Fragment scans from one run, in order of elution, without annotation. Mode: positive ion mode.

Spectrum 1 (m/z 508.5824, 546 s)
508.5783:100 437.2412:11 184.1271:9 226.9457:9 227.7920:8 309.2065:7 404.7799:7 192.0836:7 244.1708:7 288.9266:7 308.3217:7 449.2394:7 374.8930:6 505.3170:6

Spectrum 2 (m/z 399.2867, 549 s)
399.2838:100 397.2744:18 397.2414:9 129.9840:7 265.9662:6 281.2372:6 396.3064:5 316.2549:5 396.2747:5 139.0028:4 184.8996:4 204.0729:4 306.6732:4 331.9219:4

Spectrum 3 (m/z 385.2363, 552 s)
385.2343:100 371.2432:21 382.2990:15 133.0863:12 171.0040:11 189.9681:11 168.9930:11 342.2415:10 186.1254:10 383.4433:10 252.8800:10 211.0494:10 382.4364:10 104.0654:9

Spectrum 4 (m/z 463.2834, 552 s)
133.0840:100 191.0009:81 327.9317:79 461.2520:78 240.9129:72 325.7944:72 395.2161:71 392.1975:66 383.2117:64 394.1272:62 423.2527:62 191.0311:60 315.2143:43

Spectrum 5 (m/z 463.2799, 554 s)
385.2296:100 445.3096:97 393.2153:84 456.1772:84 382.8161:74 174.8231:72 219.0971:72 128.9567:67 270.3080:65 276.1391:65 161.1340:64 327.2228:62 461.3224:62

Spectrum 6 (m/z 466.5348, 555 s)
466.5340:100 351.2385:8 463.2973:7 290.2449:7 386.2348:6 137.1305:6 349.1589:5 428.3593:5 463.3806:5 265.9635:5 464.1546:5 262.9295:5 464.2041:5 197.1903:5

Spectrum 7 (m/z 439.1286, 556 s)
437.1302:100 439.1282:76 437.2377:74 277.1763:19 278.1775:11 437.3411:9 371.1724:8 311.2785:8 344.1668:6 363.2966:6 318.1953:6 265.9615:6 386.8210:6 398.2321:6

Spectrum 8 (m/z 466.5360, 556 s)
466.5334:100 463.2888:18 463.7719:15 214.2555:14 195.1355:9 217.0950:9 464.3068:9 352.7973:9 137.1302:8 157.9436:8 464.2670:8 463.3315:8 227.1018:7 435.3647:7

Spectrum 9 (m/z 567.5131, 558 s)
567.5124:100 226.9500:36 171.1177:18 109.1009:16 371.3019:16 263.2696:15 147.1134:13 357.3556:13 362.9226:12 485.4434:12 135.1195:11 149.0974:11 191.1522:11 397.3766:11

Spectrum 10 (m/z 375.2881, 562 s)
375.2889:100 173.0377:9 373.1893:7 316.1995:7 271.1341:6 121.0841:6 365.0663:6 262.9417:5 127.0065:5 238.9095:5 336.2229:5 290.9702:5 257.9952:5 334.3243:5

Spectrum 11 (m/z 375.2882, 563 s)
375.2854:100 335.2224:10 373.1127:8 373.2846:6 372.2000:5 373.2372:5 137.1323:5 227.1554:5 260.8929:5 306.1794:5 309.1012:5 308.8898:5 369.3603:5 306.8874:4

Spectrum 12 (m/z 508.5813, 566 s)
508.5782:100 506.7865:8 449.5264:7 141.0688:6 256.3082:6 266.2763:6 285.3317:6 342.1904:6 189.9491:5 229.2361:5 306.8836:5 425.2538:5 215.0907:5 441.2870:5

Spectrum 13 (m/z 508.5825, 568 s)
508.5802:100 342.1837:10 59.0530:9 452.7740:9 155.0656:8 254.2817:8 506.3396:8 207.0961:8 376.3249:8 176.9424:8 256.2946:7 285.3255:7 443.2978:7 185.0632:7

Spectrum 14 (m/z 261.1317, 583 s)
261.1302:100 259.0745:12 259.1136:8 259.2828:7 91.0512:6 130.0932:5 245.2164:5

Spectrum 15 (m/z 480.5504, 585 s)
480.5494:100 477.3371:9 238.2572:8 167.1068:7 407.1289:7 478.2768:7 167.0065:7 383.2892:6 157.8881:6 201.0988:6 365.2137:6 166.0921:6 437.2840:6 178.9221:5

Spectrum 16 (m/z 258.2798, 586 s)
229.2159:100 258.2795:54 230.2172:23 216.9594:17 239.1427:15 256.2686:14 95.0849:14 103.0795:13 149.1301:12 177.1614:12 171.1340:12 173.1551:12 204.0590:12 247.2278:10

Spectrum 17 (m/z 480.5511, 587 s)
480.5492:100 424.2481:7 199.0243:6 256.2968:6 413.2578:6 478.5514:6 343.9076:6 474.3462:6 478.4632:6 242.2832:6 305.2501:6 159.0155:6 233.0786:6 478.3153:6

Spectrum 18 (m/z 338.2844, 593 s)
338.2838:100 134.0968:21 267.1975:9 235.1012:4 318.8810:3 121.0864:3 228.8448:3 266.1866:3 291.8844:3 270.9803:3 290.2545:3 135.0987:3 212.0921:3 269.2107:3

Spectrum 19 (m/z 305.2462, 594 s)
305.2452:100 303.1208:8 303.1299:6 303.1442:6 266.1528:6 260.1959:5 242.8663:5

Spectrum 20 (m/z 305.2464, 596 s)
305.2458:100 289.1871:7 95.0599:7 251.8369:6 303.1608:6 224.8756:6 131.0850:5 303.1048:4

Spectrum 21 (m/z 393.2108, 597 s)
393.2088:100 226.9461:19 334.2844:13 266.0978:11 331.1768:10 269.1910:10 127.1479:10 372.1085:9 347.1788:9 323.2387:8 265.9680:8 317.2457:8 322.8631:8 391.1898:8

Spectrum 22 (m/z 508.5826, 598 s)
508.5804:100 447.4144:3 381.1882:3 430.0318:2 431.3039:2 474.3379:2 210.1080:2 238.9062:2 356.2744:2 501.3525:2 221.1425:2 358.6677:2 417.2431:2 242.2834:2

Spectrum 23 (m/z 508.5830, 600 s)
508.5807:100 437.2313:8 505.3277:4 265.9583:4 287.1467:3 327.2155:3 112.9304:3 333.7134:3 358.1219:3 186.0850:3 506.5535:3 211.0585:2 226.9488:2 167.0661:2

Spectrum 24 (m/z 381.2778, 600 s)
381.2757:100 379.1974:8 252.8760:6 281.1016:5 304.2501:5 193.9446:5 223.1213:5 341.1201:5

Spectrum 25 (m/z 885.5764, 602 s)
495.2995:100 413.2655:35 496.3028:30 414.2700:7 494.5672:6 497.3089:4 885.5777:4 301.1383:4 415.2773:3 495.5749:2 302.1443:2 410.4756:2 492.5508:1 498.3220:1

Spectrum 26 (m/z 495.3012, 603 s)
495.2999:100 226.9508:5 413.2630:3 362.9313:2 313.8228:2 427.2845:2 493.1789:2 216.9164:2 414.2682:2 454.5076:2 243.2826:2 429.2954:2 493.7890:1 108.0791:1

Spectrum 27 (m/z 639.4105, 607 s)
639.4111:100 637.4620:19 284.2980:15 569.3013:15 386.1802:14 122.0984:12 489.3197:11 226.1316:11 151.0719:11 587.7700:10 226.9538:10 232.0903:10 336.9177:10 399.1470:10

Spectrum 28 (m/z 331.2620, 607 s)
331.2609:100 265.9619:13 329.1641:9 250.8688:7 289.1606:7 270.8691:6 259.2086:6 287.3123:6 329.1956:5 329.2372:5

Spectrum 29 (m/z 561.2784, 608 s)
355.1076:100 444.1862:59 356.1159:45 445.1860:27 446.1893:16 559.3527:16 288.9373:11 123.0457:11 561.2824:10 226.0804:10 185.8925:9 90.9756:9 358.3860:8 463.3503:8

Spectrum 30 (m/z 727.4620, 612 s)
727.4554:100 226.9487:26 685.4319:17 723.5085:15 725.5155:14 686.4377:14 320.8644:12 620.9250:12 306.9124:12 453.2955:12 681.6973:11 512.8458:11 230.9274:10 388.2480:10

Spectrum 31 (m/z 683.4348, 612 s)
683.4354:100 420.8260:11 319.2159:11 403.7649:11 613.3260:11 633.4755:10 357.1479:10 243.1743:9 503.8666:9 311.1985:9 167.8521:9 551.3297:9 681.4362:9 541.3513:9

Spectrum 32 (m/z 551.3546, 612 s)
551.3583:100 481.2671:18 320.2372:11 249.1855:9 250.9921:8 271.1545:8 548.3535:8 283.0511:8 549.3057:8 549.3378:8 176.9744:8 444.7974:7 482.5196:7 258.2806:7

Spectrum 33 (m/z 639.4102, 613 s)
639.4092:100 294.9391:11 437.8686:10 161.1287:10 364.3978:10 369.9007:9 183.0649:9 433.4113:9 623.5104:9 636.4183:9 609.3781:9 363.9230:9 561.8227:9 111.0413:8

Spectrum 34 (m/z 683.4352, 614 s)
683.4319:100 680.8486:19 680.4543:12 681.4166:12 265.9615:11 597.3883:10 614.3397:10 681.4768:10 218.9139:10 680.6306:9 295.9378:9 233.8120:9 663.2038:9 681.3608:8

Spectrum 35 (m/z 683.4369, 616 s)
683.4360:100 285.2010:11 613.3420:10 681.4135:10 184.8925:10 229.1069:9 377.2944:9 394.9744:8 277.2106:8 345.2091:8 452.2742:8 563.3665:7 607.4195:7 635.3142:7

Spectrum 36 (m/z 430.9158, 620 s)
226.9520:100 429.3258:16 428.2888:13 158.9652:12 311.3036:8 429.1635:8 227.9589:8 416.2643:8 429.2838:7 417.2770:5 145.1092:4 428.2274:4 318.9028:4 362.1949:4

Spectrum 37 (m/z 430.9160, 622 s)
226.9510:100 429.3120:26 158.9663:13 428.2784:10 227.9539:8 415.2521:8 297.0824:7 99.9193:7 372.2313:7 184.8977:7 224.0319:6 384.9872:6 160.9694:6 165.1295:6

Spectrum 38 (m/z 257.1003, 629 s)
257.1002:100 195.9203:8 167.0095:7 187.0566:7 211.1828:7 255.1898:7 139.9883:6 255.1198:6 184.1002:6 239.1495:6 129.9823:5

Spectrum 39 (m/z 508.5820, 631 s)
508.5814:100 441.2990:28 442.3018:9 256.3058:7 506.4081:6 417.2527:5 437.2380:5 381.1628:4 327.2090:4 439.2570:4 271.3207:4 254.2787:4 107.0059:4 505.3282:4

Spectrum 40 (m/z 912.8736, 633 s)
494.5634:100 495.5686:52 496.5694:14 226.9481:9 553.3883:7 672.1423:7 441.3015:7 910.8363:6 253.1656:6 475.3147:6 430.9131:6 909.6134:6 332.2137:5 393.1174:5

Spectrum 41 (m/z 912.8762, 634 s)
494.5664:100 495.5678:51 226.9508:16 584.3712:8 441.3005:7 490.9880:6 216.9305:6 881.8354:6 499.0337:6 442.2935:6 424.2487:6 192.1250:5 614.3839:5 143.1090:5

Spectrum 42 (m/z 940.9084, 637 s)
522.5937:100 523.5969:56 226.9473:29 498.9170:17 524.8106:15 524.6117:13 442.2937:12 446.7950:11 502.2790:11 362.9267:11 607.4022:11 655.4112:11 441.2921:10 442.3469:10

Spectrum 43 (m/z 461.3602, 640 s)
461.3570:100 183.0639:23 393.1999:12 184.0648:8 325.2162:8 385.0880:8 423.3304:8 185.0354:8 275.1828:8 327.8776:8 156.0753:7 436.3194:7 289.0751:7 459.2390:7

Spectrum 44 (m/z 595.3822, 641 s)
595.3840:100 525.2858:13 593.3663:12 388.8509:12 383.2011:9 183.0622:8 174.0868:8 226.9475:8 171.0592:8 492.5733:8 526.2841:8 252.8712:8 260.0744:8 311.1979:8

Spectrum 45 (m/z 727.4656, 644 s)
727.4597:100 685.4368:18 226.9469:17 606.4227:12 252.8770:11 606.9254:10 725.4244:9 724.4972:9 706.1513:9 441.2984:9 722.0034:9 691.3627:8 714.4844:8 370.2407:8

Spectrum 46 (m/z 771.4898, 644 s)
771.4855:100 226.9511:55 498.9054:26 430.9161:23 362.9288:18 634.8683:18 702.8652:17 566.8758:15 227.9530:14 768.5183:13 265.9690:13 635.8930:12 768.1392:11 294.9463:11

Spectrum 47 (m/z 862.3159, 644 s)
441.2975:100 442.3010:36 859.5384:25 860.5501:12 494.5628:10 226.9502:10 362.9171:8 438.5007:8 439.5103:7 388.8508:7 859.7273:7 859.8521:7 479.3054:6 495.5747:6

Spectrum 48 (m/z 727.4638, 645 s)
727.4605:100 362.9326:18 320.8580:16 226.9494:15 456.8323:14 548.8538:13 391.9299:12 592.8113:11 686.4460:11 388.8312:11 253.1684:11 179.1195:10 317.2098:10 479.6542:10

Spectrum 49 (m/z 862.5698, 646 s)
441.2955:100 442.2968:41 859.5303:32 860.5409:24 388.8452:16 320.8643:14 362.9161:14 439.5094:14 859.7068:14 430.9192:12 226.9528:12 438.5052:12 797.7670:11 635.4284:11

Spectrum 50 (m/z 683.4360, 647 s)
683.4310:100 226.9495:9 158.9661:9 681.4743:7 681.3922:7 681.4313:6 274.1176:6 680.8945:6 564.4095:6 200.9496:5 359.2257:5 475.3137:5 565.4171:5 253.1461:5

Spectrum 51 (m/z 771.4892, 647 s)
771.4814:100 226.9512:89 566.8910:37 430.9128:32 498.9011:27 227.9510:24 634.8771:23 702.8419:21 631.8259:19 294.9346:18 739.2844:16 727.5667:14 158.9612:14 362.9221:14

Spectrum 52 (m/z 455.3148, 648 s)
455.3116:100 226.2524:5 252.8808:4 436.4865:4 385.2280:4 453.3666:4 184.8855:3 225.1178:3 243.0580:3 453.2157:3 306.8826:3 258.2917:3 282.2964:2 249.2499:2

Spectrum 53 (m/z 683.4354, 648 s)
683.4331:100 409.3107:10 158.9626:9 301.1879:9 115.0784:8 518.3423:8 607.3823:7 414.1917:7 184.8916:7 681.3214:7 681.3904:7 258.1670:7 226.9513:6 385.1811:6

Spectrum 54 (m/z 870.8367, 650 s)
593.2785:100 455.3193:80 439.5021:57 594.2837:51 441.2938:45 566.8898:45 454.4986:38 834.3174:38 227.9510:37 438.5031:36 592.2724:34 362.9250:33 731.8300:31 226.9522:30

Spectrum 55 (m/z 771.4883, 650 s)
771.4885:100 226.9482:53 158.9653:27 566.8878:17 634.8658:17 430.9138:16 548.3453:15 768.7147:14 362.9284:13 577.3533:13 701.3939:13 748.4689:12 498.8949:12 590.3906:12

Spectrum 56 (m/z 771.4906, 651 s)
771.4846:100 226.9501:76 362.9240:37 634.8776:32 158.9625:29 498.8930:28 702.8595:28 430.9115:20 499.8980:18 274.2001:18 769.4995:16 566.8922:14 504.3428:12 768.5216:11

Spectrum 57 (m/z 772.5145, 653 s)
226.9492:100 430.9138:89 362.9232:49 634.8740:45 566.8901:43 702.8663:37 487.1275:30 227.9577:28 498.9039:25 730.8986:25 663.9460:24 431.9248:23 614.3881:23 769.4675:22

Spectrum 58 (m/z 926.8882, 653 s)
494.5654:100 495.5690:63 226.9534:14 430.9110:10 227.9629:9 496.5751:9 507.3370:8 320.8646:7 508.5803:7 552.8704:7 515.9037:6 907.6292:6 126.8920:6 311.2076:6

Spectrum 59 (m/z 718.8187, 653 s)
718.8144:100 226.9488:49 158.9642:19 583.8762:17 702.4712:15 430.9080:14 716.7867:13 447.9088:13 245.1199:12 241.1539:12 701.6414:12 716.4268:12 540.9830:11 403.2393:11

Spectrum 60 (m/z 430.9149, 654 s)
226.9512:100 429.3206:17 158.9624:12 149.0236:11 429.2849:10 320.8650:7 362.9259:6 227.9583:6 429.1642:5 429.2374:5 428.2943:5 428.2263:5 415.2546:5 293.1709:4

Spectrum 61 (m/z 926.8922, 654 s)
494.5647:100 495.5647:36 226.9503:17 496.5713:12 522.5915:11 861.5314:7 265.9571:7 759.4852:7 508.5789:6 430.9184:6 634.8940:6 509.5693:5 706.9877:5 211.1365:5

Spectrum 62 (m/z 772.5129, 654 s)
226.9516:100 430.9152:60 498.9015:55 566.8893:46 362.9281:38 634.8829:33 158.9615:25 702.8716:24 760.3318:24 294.9388:23 730.8863:22 768.7184:22 759.7063:22 140.0825:20

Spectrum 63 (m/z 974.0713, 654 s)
494.5650:100 226.9506:25 495.5678:23 838.8331:11 362.9259:10 496.5745:9 702.8689:9 455.3149:9 566.8988:8 498.8994:8 906.8192:6 496.5275:6 430.9156:5 770.8586:5

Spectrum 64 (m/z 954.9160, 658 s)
522.5958:100 523.5982:49 480.5146:28 226.9514:18 481.5214:13 480.5589:11 310.0366:9 561.0912:9 438.5014:9 158.9666:9 494.5689:8 524.5990:8 953.1149:8 343.2148:8

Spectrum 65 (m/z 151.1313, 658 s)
135.1042:100 151.1279:61 134.0976:55 120.0848:37 136.1082:37 122.0914:19 121.0885:18 148.1067:18

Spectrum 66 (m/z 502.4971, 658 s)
502.4953:100 437.2357:10 226.9492:10 500.5153:8 388.8476:6 320.8633:5 268.9621:4 458.9374:4 184.8888:4 227.9507:4 158.9618:3 166.0898:3 367.1261:3 265.9590:3

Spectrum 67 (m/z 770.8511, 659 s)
226.9504:100 430.9105:43 362.9257:42 634.8784:30 498.9067:24 577.3820:23 566.8817:22 702.8564:20 706.6219:19 768.7258:17 728.4849:16 759.8903:16 265.9684:16 722.0959:16

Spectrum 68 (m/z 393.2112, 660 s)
393.2079:100 158.9627:11 222.1021:7 226.9552:6 151.1175:5 238.9119:5 349.2240:5 185.8836:5 390.2672:5 351.1384:4 367.7779:4 221.1155:4 149.0208:3 310.0883:3

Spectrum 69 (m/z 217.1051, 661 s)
217.1046:100 215.0876:13 88.6666:5 215.1285:4

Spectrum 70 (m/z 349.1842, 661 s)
349.1812:100 347.2548:10 347.1287:8 278.2421:7 347.1611:7 224.9471:7 240.7709:7 347.2229:7 218.1692:6 261.8615:6 158.1160:6 227.0565:5 181.1254:5

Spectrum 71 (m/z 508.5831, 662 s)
508.5796:100 441.2934:9 506.5511:8 505.3932:7 222.8446:7 226.2115:6 270.3123:6 419.8123:5 466.4927:5 233.7843:5 220.9265:5 226.9545:5 158.9655:4 439.1346:4

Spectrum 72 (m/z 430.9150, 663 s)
226.9525:100 429.3230:27 158.9633:15 415.2597:13 294.9420:12 412.7074:9 228.9669:8 275.1540:8 318.8812:8 382.3407:7 149.0226:7 156.9897:7 297.0965:7 166.0902:7

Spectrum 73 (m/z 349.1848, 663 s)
349.1835:100 347.1656:15 347.1236:14 334.0883:7 289.2385:7 261.1412:6 347.2237:6 279.1332:6 128.9543:6 160.1292:6 334.2775:5 260.8904:5 226.9491:5 347.2602:4

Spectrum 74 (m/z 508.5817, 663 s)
508.5810:100 441.2917:12 506.5622:9 243.1235:8 469.3240:6 506.4833:6 256.3004:5 257.2992:5 433.7471:4 439.6947:4 423.2745:4 505.4178:4 339.3253:4 506.7874:4

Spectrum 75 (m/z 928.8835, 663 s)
494.5678:100 495.5675:51 226.9485:17 438.5079:15 455.3105:12 508.5795:12 509.5732:11 496.5724:10 430.9188:10 925.6398:9 524.8201:9 703.8595:8 809.0541:8 411.3419:8

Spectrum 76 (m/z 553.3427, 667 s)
497.2763:100 498.2857:29 551.3572:27 441.2088:10 553.3431:6 550.6252:5 442.2198:4 499.2827:4 550.3381:4 551.4951:4 298.3462:4 551.6308:3 464.7174:3 340.2568:3

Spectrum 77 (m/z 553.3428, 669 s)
497.2772:100 551.3557:72 498.2810:26 551.6274:10 551.8234:9 226.9533:7 550.6342:6 516.5122:6 500.2885:6 282.9631:5 190.8142:5 270.2761:5 442.2209:5 183.1104:4

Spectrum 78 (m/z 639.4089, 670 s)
639.4044:100 265.9634:11 569.3171:11 637.4639:9 283.2631:9 226.9515:7 551.8194:7 535.4115:6 207.1647:6 309.1054:6 362.9329:6 316.1857:6 633.9352:6 173.1479:5

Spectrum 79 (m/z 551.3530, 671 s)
551.3536:100 481.2632:24 108.0811:20 265.9617:16 497.2832:14 549.3823:13 508.5494:13 549.3318:12 288.1629:12 233.2677:11 189.0671:10 341.1827:10 213.1107:9 299.3458:9

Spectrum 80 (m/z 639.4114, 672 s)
639.4094:100 159.9640:14 637.4156:13 199.0927:10 184.8956:10 540.3472:10 246.1162:9 373.2431:9 493.2903:9 362.9222:8 571.3366:8 637.2956:8 364.9370:8 578.3368:8

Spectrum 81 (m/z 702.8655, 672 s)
430.9157:100 226.9513:63 566.8978:36 158.9641:28 498.8953:18 257.1031:15 265.9629:15 699.4706:14 634.3076:14 228.9729:13 337.2175:12 547.8726:12 320.1875:12 431.0000:12

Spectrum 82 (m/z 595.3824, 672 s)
595.3824:100 226.9480:27 525.2885:22 362.9293:17 563.3798:15 158.9609:14 592.3953:13 509.2698:11 184.8910:11 326.0655:10 482.7559:9 303.1377:9 526.3196:9 591.8063:9

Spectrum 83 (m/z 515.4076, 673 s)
515.4085:100 193.1203:43 237.1108:37 238.1146:9 194.1241:7 226.9555:5 513.2687:3 243.9452:3 512.3186:2 513.3295:2 327.2020:2 512.4792:2 115.0770:2 195.1294:2

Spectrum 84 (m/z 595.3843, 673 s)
595.3854:100 226.9556:20 254.2884:11 593.4354:10 525.2827:9 310.3530:9 259.1193:8 492.6008:8 511.1975:8 304.3621:8 530.3084:8 185.8901:8 592.4298:8 331.1777:8

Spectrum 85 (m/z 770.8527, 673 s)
226.9501:100 634.8775:60 702.8690:28 498.9021:26 430.9173:25 362.9300:23 219.1561:20 768.5057:20 767.4949:18 158.9650:18 635.8622:18 534.3447:15 555.3560:15 168.1565:15

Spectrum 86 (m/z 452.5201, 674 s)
452.5190:100 150.0267:9 182.8896:8 385.1484:8 175.0153:7 313.1643:7 226.2574:7 405.3181:7 254.2751:6 258.2710:6 399.3221:6 153.0229:6 158.9673:6 315.1645:6

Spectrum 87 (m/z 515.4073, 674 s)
515.4030:100 237.1099:53 193.1185:38 226.9498:25 194.1249:15 238.1121:12 243.9412:11 471.4243:11 513.3053:10 227.0205:9 215.1402:9 327.2042:8 362.9206:8 512.4794:8

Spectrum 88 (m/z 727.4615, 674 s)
727.4586:100 431.2832:8 685.4340:8 226.9500:8 481.2855:7 320.8618:7 524.8270:7 686.4229:7 456.8339:6 725.4334:6 252.8810:6 315.8772:6 297.8715:6 417.7636:6

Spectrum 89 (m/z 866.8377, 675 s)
593.2715:100 226.9488:72 592.2640:40 533.2554:34 584.3853:29 594.2822:28 702.8531:27 845.8214:27 781.5361:23 227.9570:21 753.4886:19 542.3544:19 362.9273:18 797.7639:18

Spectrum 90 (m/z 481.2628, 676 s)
481.2608:100 441.3023:24 240.2687:7 283.2620:7 228.2314:6 412.3037:6 398.2091:6 419.3247:5 199.0954:5 254.2788:5 344.8621:5 462.4986:5 265.9589:5 464.5211:5

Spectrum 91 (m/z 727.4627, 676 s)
727.4612:100 226.9536:24 657.3817:12 685.4384:11 687.4265:10 725.2415:9 410.2573:8 433.2903:8 658.3743:8 216.1113:7 252.8801:7 142.9381:7 428.2399:7 291.8646:7

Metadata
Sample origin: Cyanobacteria
Mass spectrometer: maXis
Preparation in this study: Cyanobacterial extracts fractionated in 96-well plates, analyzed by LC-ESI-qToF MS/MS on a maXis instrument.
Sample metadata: method: LC-ESI-qToF MS/MS, maXis
Data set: Cyanobacteria
